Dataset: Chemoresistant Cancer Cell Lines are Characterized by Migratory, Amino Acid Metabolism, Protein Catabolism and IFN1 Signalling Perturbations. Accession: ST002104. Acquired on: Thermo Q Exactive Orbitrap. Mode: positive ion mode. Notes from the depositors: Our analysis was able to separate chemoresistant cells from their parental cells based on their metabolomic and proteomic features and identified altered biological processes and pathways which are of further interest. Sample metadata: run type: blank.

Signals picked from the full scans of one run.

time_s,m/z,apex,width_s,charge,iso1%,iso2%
1409,160.097,8.3e4,19,-,-,-
1409,313.176,5.6e4,11,-,-,-
1410,204.123,1.0e5,15,-,-,-
1410,130.159,8.2e4,15,-,-,-
1410,125.107,7.6e4,26,-,-,-
1410,297.917,6.4e4,15,-,-,-
1411,190.144,1.3e5,65,-,-,-
1411,231.134,1.0e5,9,-,-,-
1411,236.073,9.7e4,24,-,-,-
1411,227.677,8.2e4,11,-,-,-
1411,92.058,8.0e4,50,-,-,-
1412,144.973,4.6e5,4,-,-,-
1412,212.176,1.4e5,11,-,-,-
1412,147.065,1.2e5,7,-,-,-
1413,146.985,6.3e5,18,-,-,-
1413,324.826,1.0e5,24,-,-,-
1413,331.814,7.7e4,10,-,-,-
1413,88.076,1.8e5,6,-,-,-
1413,147.003,1.4e5,7,-,-,-
1413,144.955,1.4e5,10,-,-,-
1413,180.044,1.1e5,8,-,-,-
1413,169.086,1.1e5,25,-,-,-
1413,220.947,7.5e4,4,-,-,-
1414,92.071,8.5e4,8,-,-,-
1414,166.050,6.0e4,4,-,-,-
1415,203.007,1.3e5,26,-,-,-
1416,144.935,2.5e5,31,-,-,-
1416,146.933,1.2e5,32,-,-,-
1416,243.913,8.8e4,20,-,-,-
1417,140.997,1.2e5,9,-,-,-
1417,188.128,8.5e4,5,-,-,-
1418,202.922,1.0e5,28,-,-,-
1419,244.878,7.7e5,188,-,-,-
1419,146.964,1.5e5,21,-,-,-
1419,125.038,1.2e5,13,-,-,-
1419,330.124,8.9e4,10,-,-,-
1419,616.428,8.8e4,9,-,-,-
1419,89.107,6.8e4,9,-,-,-
1420,710.078,1.3e5,8,-,-,-
1420,276.728,1.2e5,9,-,-,-
1420,144.066,9.1e4,11,-,-,-
1420,262.864,9.0e4,9,-,-,-
1421,355.223,2.6e5,45,-,-,-
1421,206.139,1.7e5,49,-,-,-
1421,349.766,1.7e5,32,-,-,-
1421,212.173,1.5e5,20,-,-,-
1421,162.076,1.1e5,13,-,-,-
1421,120.065,9.3e4,38,-,-,-
1421,182.024,8.7e4,7,-,-,-
1422,301.830,1.1e5,12,-,-,-
1422,342.665,1.1e5,24,-,-,-
1422,417.775,9.9e4,8,-,-,-
1422,185.118,8.6e4,7,-,-,-
1422,302.844,7.7e4,16,-,-,-
1422,424.744,7.4e4,9,-,-,-
1422,226.913,6.6e4,8,-,-,-
1423,143.040,3.9e5,156,-,-,-
1423,294.206,9.7e4,23,-,-,-
1423,183.066,9.6e4,18,-,-,-
1424,88.076,2.0e5,16,-,-,-
1424,188.128,9.6e4,26,-,-,-
1425,97.991,8.5e5,4,-,-,-
1425,246.876,3.4e5,77,-,-,-
1425,300.706,1.2e5,12,-,-,-
1425,136.021,1.2e5,49,-,-,-
1425,160.181,1.0e5,6,-,-,-
1425,174.113,9.1e4,8,-,-,-
1425,115.123,5.3e4,8,-,-,-
1426,146.957,1.3e5,24,-,-,-
1426,138.055,1.3e5,13,-,-,-
1426,212.147,1.1e5,17,-,-,-
1426,432.281,1.1e5,17,-,-,-
1426,92.071,7.2e4,6,-,-,-
1427,170.117,7.6e4,6,-,-,-
1428,146.965,1.4e5,6,-,-,-
1428,476.306,1.0e5,9,-,-,-
1428,116.002,6.8e4,7,-,-,-
1429,147.001,2.3e5,13,-,-,-
1429,285.817,1.2e5,69,-,-,-
1429,149.013,1.0e5,12,-,-,-
1429,203.007,9.5e4,12,-,-,-
1430,164.067,1.1e5,36,-,-,-
1430,199.990,8.0e4,9,-,-,-
1431,204.123,1.1e5,24,-,-,-
1431,167.106,6.8e4,19,-,-,-
1432,145.004,4.2e5,13,-,-,-
1432,147.003,1.8e5,21,-,-,-
1432,197.017,1.5e5,97,-,-,-
1433,144.958,2.7e5,7,-,-,-
1433,212.056,2.1e5,22,-,-,-
1433,188.176,1.0e5,23,-,-,-
1433,262.865,8.5e4,13,-,-,-
1433,129.066,6.6e4,14,-,-,-
1434,176.924,1.3e5,83,-,-,-
1434,157.028,1.1e5,8,-,-,-
1434,147.029,1.1e5,13,-,-,-
1434,340.780,9.9e4,17,-,-,-
1434,383.218,9.4e4,6,-,-,-
1434,183.102,8.5e4,25,-,-,-
1434,220.948,7.9e4,12,-,-,-
1434,348.311,6.8e4,9,-,-,-
1435,331.813,1.4e5,9,-,-,-
1435,142.086,1.2e5,35,-,-,-
1435,141.051,1.1e5,27,-,-,-
1435,185.117,1.1e5,9,-,-,-
1435,215.035,9.3e4,8,-,-,-
1435,96.024,9.1e4,16,-,-,-
1435,158.165,8.3e4,12,-,-,-
1436,144.973,5.3e5,24,-,-,-
1436,212.181,1.2e5,9,-,-,-
1436,155.107,9.2e4,34,-,-,-
1436,302.844,8.3e4,10,-,-,-
1436,103.951,7.4e4,8,-,-,-
1437,413.289,3.2e5,40,-,-,-
1437,373.258,1.0e5,23,-,-,-
1437,300.264,1.0e5,9,-,-,-
1437,111.044,9.5e4,10,-,-,-
1437,180.045,8.7e4,11,-,-,-
1438,104.071,4.2e5,22,-,-,-
1439,236.073,1.0e5,49,-,-,-
1440,342.164,3.5e5,35,-,-,-
1440,300.706,1.4e5,15,-,-,-
1440,231.134,1.2e5,28,-,-,-
1440,219.899,9.6e4,12,-,-,-
1440,240.883,8.2e4,11,-,-,-
1440,224.914,8.0e4,11,-,-,-
1440,432.280,7.9e4,9,-,-,-
1440,520.333,7.1e4,13,-,-,-
1441,246.946,1.2e5,26,-,-,-
1441,301.830,1.1e5,11,-,-,-
1441,357.283,9.0e4,15,-,-,-
1441,163.988,7.2e4,12,-,-,-
1442,88.076,2.3e5,13,-,-,-
1442,136.022,1.4e5,9,-,-,-
1442,147.026,9.7e4,12,-,-,-
1443,145.001,4.7e5,7,-,-,-
1443,177.958,2.0e5,76,-,-,-
1443,172.097,1.1e5,27,-,-,-
1444,144.959,4.4e5,5,-,-,-
1444,149.013,9.0e4,19,-,-,-
1445,201.924,9.1e4,8,-,-,-
1445,324.866,9.0e4,20,-,-,-
1445,476.305,8.3e4,7,-,-,-
1446,144.973,4.6e5,17,-,-,-
1446,88.076,2.1e5,6,-,-,-
1446,331.813,1.2e5,10,-,-,-
1446,92.071,9.6e4,27,-,-,-
1446,147.076,8.7e4,37,-,-,-
1446,182.023,8.6e4,15,-,-,-
1447,97.992,8.1e5,15,-,-,-
1447,198.001,1.5e5,121,-,-,-
1447,191.879,1.1e5,37,-,-,-
1447,322.867,9.1e4,10,-,-,-
1447,616.427,9.1e4,36,-,-,-
1447,256.165,9.0e4,18,-,-,-
1447,129.066,8.6e4,6,-,-,-
1447,141.965,7.9e4,14,-,-,-
1447,239.932,6.1e4,4,-,-,-
1447,129.102,6.0e4,5,-,-,-
1447,127.076,5.8e4,11,-,-,-
1448,258.110,1.5e5,85,-,-,-
1448,301.830,1.0e5,8,-,-,-
1448,621.444,7.6e4,8,-,-,-
1448,102.013,1.1e5,38,-,-,-
1448,335.809,1.1e5,31,-,-,-
1448,158.097,8.1e4,9,-,-,-
1449,146.985,6.2e5,6,-,-,-
1449,324.826,1.1e5,59,-,-,-
1449,132.066,8.2e4,27,-,-,-
1450,158.082,1.3e5,38,-,-,-
1450,272.233,1.2e5,12,-,-,-
1450,202.922,1.2e5,20,-,-,-
1450,170.117,9.8e4,56,-,-,-
1450,180.045,9.2e4,7,-,-,-
1450,246.133,9.1e4,16,-,-,-
1450,143.071,8.2e4,13,-,-,-
1450,91.938,7.7e4,6,-,-,-
1450,344.228,7.1e4,9,-,-,-
1451,241.154,2.9e5,135,-,-,-
1451,418.291,2.2e5,145,-,-,-
1451,144.066,1.0e5,14,-,-,-
1451,185.117,7.5e4,26,-,-,-
1451,157.086,7.5e4,18,-,-,-
1452,212.055,2.8e5,12,-,-,-
1452,114.055,1.0e5,22,-,-,-
1452,400.244,8.8e4,36,-,-,-
1452,199.990,7.7e4,11,-,-,-
1453,144.938,2.0e5,5,-,-,-
1453,141.051,7.2e4,23,-,-,-
1454,175.990,1.4e5,37,-,-,-
1455,97.991,8.0e5,7,-,-,-
1455,392.288,1.5e5,23,-,-,-
1455,475.325,8.5e4,9,-,-,-
1455,111.044,6.6e4,10,-,-,-
1456,190.108,2.9e5,250,-,-,-
1456,169.086,9.3e4,12,-,-,-
1456,143.964,8.9e4,9,-,-,-
1457,147.001,1.6e5,12,-,-,-
1457,258.155,9.4e4,12,-,-,-
1458,229.155,9.8e4,24,-,-,-
1458,220.925,9.0e4,13,-,-,-
1460,241.916,8.7e4,25,-,-,-
1460,193.134,7.2e4,6,-,-,-
1461,119.040,5.6e5,181,-,-,-
1461,136.022,9.8e4,26,-,-,-
1461,144.103,9.8e4,28,-,-,-
1461,184.990,6.6e4,8,-,-,-
1462,146.965,9.2e4,13,-,-,-
1462,157.028,8.5e4,6,-,-,-
1462,199.990,7.8e4,10,-,-,-
1462,232.118,7.1e4,7,-,-,-
1463,145.028,2.0e5,42,-,-,-
1463,158.097,1.1e5,34,-,-,-
1463,331.814,9.8e4,35,-,-,-
1463,142.086,9.6e4,61,-,-,-
1463,107.070,7.7e4,10,-,-,-
1464,188.128,1.1e5,29,-,-,-
1464,166.050,9.8e4,9,-,-,-
1464,129.066,6.9e4,12,-,-,-
1465,302.844,9.7e4,9,-,-,-
1465,383.218,9.2e4,7,-,-,-
1466,92.058,8.8e4,72,-,-,-
1466,96.024,8.5e4,12,-,-,-
1467,349.766,1.0e5,9,-,-,-
1468,145.005,2.1e5,9,-,-,-
1468,145.031,1.2e5,6,-,-,-
1468,203.007,9.1e4,36,-,-,-
1468,86.096,9.1e4,57,-,-,-
1468,163.988,6.8e4,13,-,-,-
1468,104.107,1.0e5,28,-,-,-
1468,130.159,7.5e4,13,-,-,-
1469,97.992,9.1e5,12,-,-,-
1469,104.071,4.8e5,68,-,-,-
1469,144.962,4.5e5,9,-,-,-
1469,212.061,4.3e5,15,-,-,-
1469,146.996,2.5e5,12,-,-,-
1469,146.960,2.1e5,34,-,-,-
1469,229.155,1.2e5,28,-,-,-
1469,176.924,8.8e4,23,-,-,-
1469,211.903,7.4e4,8,-,-,-
1470,144.994,5.8e5,121,-,-,-
1471,143.070,1.1e5,16,-,-,-
1471,272.233,1.1e5,25,-,-,-
1471,125.038,7.3e4,10,-,-,-
1472,147.027,8.9e4,26,-,-,-
1472,324.865,8.6e4,17,-,-,-
1473,300.706,1.5e5,29,-,-,-
1473,240.883,8.2e4,16,-,-,-
1474,140.971,1.0e5,15,-,-,-
1475,144.103,8.6e4,8,-,-,-
1476,212.128,3.9e5,26,-,-,-
1476,99.955,8.7e4,11,-,-,-
1476,173.017,8.2e4,12,-,-,-
1477,186.124,3.1e5,139,-,-,-
1477,160.916,1.8e5,9,-,-,-
1477,183.066,9.9e4,31,-,-,-
1477,422.744,8.2e4,8,-,-,-
1477,106.957,6.3e4,12,-,-,-
1478,180.045,1.1e5,12,-,-,-
1478,103.951,8.3e4,30,-,-,-
1478,173.117,7.6e4,18,-,-,-
1478,174.076,5.6e4,8,-,-,-
1479,164.067,9.6e4,23,-,-,-
1479,185.118,8.2e4,8,-,-,-
1480,162.913,9.6e4,24,-,-,-
1481,111.044,7.2e4,10,-,-,-
1482,231.134,1.3e5,61,-,-,-
1482,220.948,1.0e5,10,-,-,-
1482,129.066,7.4e4,17,-,-,-
1482,114.055,7.2e4,7,-,-,-
1483,145.026,1.6e5,10,-,-,-
1483,147.076,8.1e4,5,-,-,-
1484,106.086,3.7e5,21,-,-,-
1484,120.024,2.2e5,108,-,-,-
1484,212.181,1.8e5,11,-,-,-
1484,348.311,9.8e4,10,-,-,-
1484,166.050,8.6e4,12,-,-,-
1485,212.015,2.3e5,11,-,-,-
1485,212.135,2.3e5,8,-,-,-
1485,144.936,1.9e5,71,-,-,-
1485,145.005,1.9e5,8,-,-,-
1485,173.081,1.5e5,31,-,-,-
1485,327.847,1.3e5,109,-,-,-
1485,256.165,1.1e5,17,-,-,-
1485,143.070,9.0e4,10,-,-,-
1485,155.107,8.6e4,25,-,-,-
1486,324.826,1.1e5,10,-,-,-
1486,211.904,8.0e4,11,-,-,-
1486,129.055,6.8e4,14,-,-,-
1487,97.992,9.5e5,18,-,-,-
1487,125.107,1.3e5,7,-,-,-
1487,317.042,1.1e5,25,-,-,-
1487,146.961,1.1e5,11,-,-,-
1487,103.959,6.6e4,8,-,-,-
1487,219.899,9.6e4,9,-,-,-
1487,133.960,9.0e4,42,-,-,-
1487,132.065,7.8e4,17,-,-,-
1487,167.106,6.4e4,11,-,-,-
1488,146.985,5.0e5,7,-,-,-
1488,88.076,2.8e5,18,-,-,-
1488,333.811,1.6e5,211,-,-,-
1489,432.281,1.1e5,10,-,-,-
1489,246.133,7.3e4,6,-,-,-
1490,121.953,9.7e4,6,-,-,-
1490,134.081,7.2e4,14,-,-,-
1492,115.087,7.1e4,12,-,-,-
1492,100.076,5.5e4,11,-,-,-
1493,141.051,1.2e5,13,-,-,-
1493,277.180,1.1e5,7,-,-,-
1493,157.028,7.5e4,29,-,-,-
1494,185.118,1.0e5,16,-,-,-
1494,147.027,8.7e4,73,-,-,-
1495,97.992,9.1e5,20,-,-,-
1495,114.055,1.1e5,32,-,-,-
1495,236.073,9.4e4,24,-,-,-
1495,258.153,7.4e4,6,-,-,-
1496,212.017,2.3e5,50,-,-,-
1496,120.065,7.3e4,46,-,-,-
1496,129.066,5.9e4,9,-,-,-
1497,144.960,2.5e5,6,-,-,-
1497,147.000,2.1e5,18,-,-,-
1497,146.965,1.4e5,19,-,-,-
1497,169.086,9.8e4,28,-,-,-
1497,203.007,8.9e4,22,-,-,-
1497,121.953,8.2e4,9,-,-,-
1498,349.766,1.2e5,34,-,-,-
1498,122.961,6.7e4,25,-,-,-
1499,136.022,1.0e5,42,-,-,-
1499,241.916,9.3e4,16,-,-,-
1500,166.050,9.0e4,26,-,-,-
1500,221.194,8.2e4,13,-,-,-
1501,144.967,2.6e5,22,-,-,-
1501,178.131,7.9e4,10,-,-,-
1502,146.985,4.2e5,10,-,-,-
1502,204.123,9.8e4,30,-,-,-
1502,520.333,8.7e4,14,-,-,-
1502,170.117,8.3e4,14,-,-,-
1503,145.001,4.1e5,10,-,-,-
1503,212.051,1.2e5,9,-,-,-
1503,229.155,9.8e4,32,-,-,-
1503,432.281,8.0e4,35,-,-,-
1503,171.870,7.7e4,14,-,-,-
1503,99.055,5.5e4,10,-,-,-
1504,212.128,6.2e5,10,-,-,-
1504,212.056,4.4e5,11,-,-,-
1504,144.066,1.0e5,11,-,-,-
1504,138.055,9.9e4,56,-,-,-
1504,188.176,7.4e4,13,-,-,-
1504,103.951,6.7e4,8,-,-,-
1505,212.112,5.4e5,160,-,-,-
1505,174.076,8.5e4,7,-,-,-
1506,144.963,2.8e5,21,-,-,-
1506,212.135,2.7e5,13,-,-,-
1506,172.097,1.5e5,7,-,-,-
1506,146.961,1.4e5,20,-,-,-
1506,258.155,1.1e5,16,-,-,-
1506,147.003,1.1e5,32,-,-,-
1506,564.359,7.8e4,6,-,-,-
1507,153.860,1.2e5,72,-,-,-
1507,167.106,6.9e4,6,-,-,-
1507,160.097,1.3e5,103,-,-,-
1507,144.939,1.3e5,16,-,-,-
1507,176.924,1.2e5,12,-,-,-
1508,183.066,1.0e5,31,-,-,-
1508,157.028,7.1e4,9,-,-,-
1508,183.138,7.1e4,11,-,-,-
1509,129.066,1.0e5,30,-,-,-
1509,219.899,7.6e4,14,-,-,-
1511,146.996,1.3e5,31,-,-,-
1511,86.096,9.8e4,27,-,-,-
1511,199.989,5.5e4,9,-,-,-
1512,212.179,2.0e5,8,-,-,-
1512,201.924,1.0e5,71,-,-,-
1512,198.906,8.0e4,8,-,-,-
1512,221.194,7.8e4,10,-,-,-
1513,471.354,1.9e5,97,-,-,-
1513,158.082,1.1e5,72,-,-,-
1513,240.883,7.1e4,12,-,-,-
1513,299.712,6.8e4,9,-,-,-
1513,124.968,6.6e4,17,-,-,-
1513,92.071,6.0e4,15,-,-,-
1514,357.283,1.2e5,43,-,-,-
1514,144.103,7.6e4,9,-,-,-
1514,121.971,6.2e4,8,-,-,-
1515,97.992,9.7e5,12,-,-,-
1515,324.866,8.4e4,15,-,-,-
1516,145.026,1.5e5,28,-,-,-
1516,177.924,8.7e4,11,-,-,-
1516,167.106,8.4e4,7,-,-,-
1516,221.898,7.2e4,9,-,-,-
1516,141.091,5.5e4,12,-,-,-
1517,149.013,1.3e5,62,-,-,-
1517,195.968,1.3e5,24,-,-,-
1517,211.903,9.6e4,11,-,-,-
1517,277.180,8.2e4,11,-,-,-
1517,141.051,6.8e4,26,-,-,-
1517,269.194,6.5e4,11,-,-,-
1518,147.076,8.2e4,17,-,-,-
1518,564.359,7.8e4,8,-,-,-
1519,189.113,8.1e4,12,-,-,-
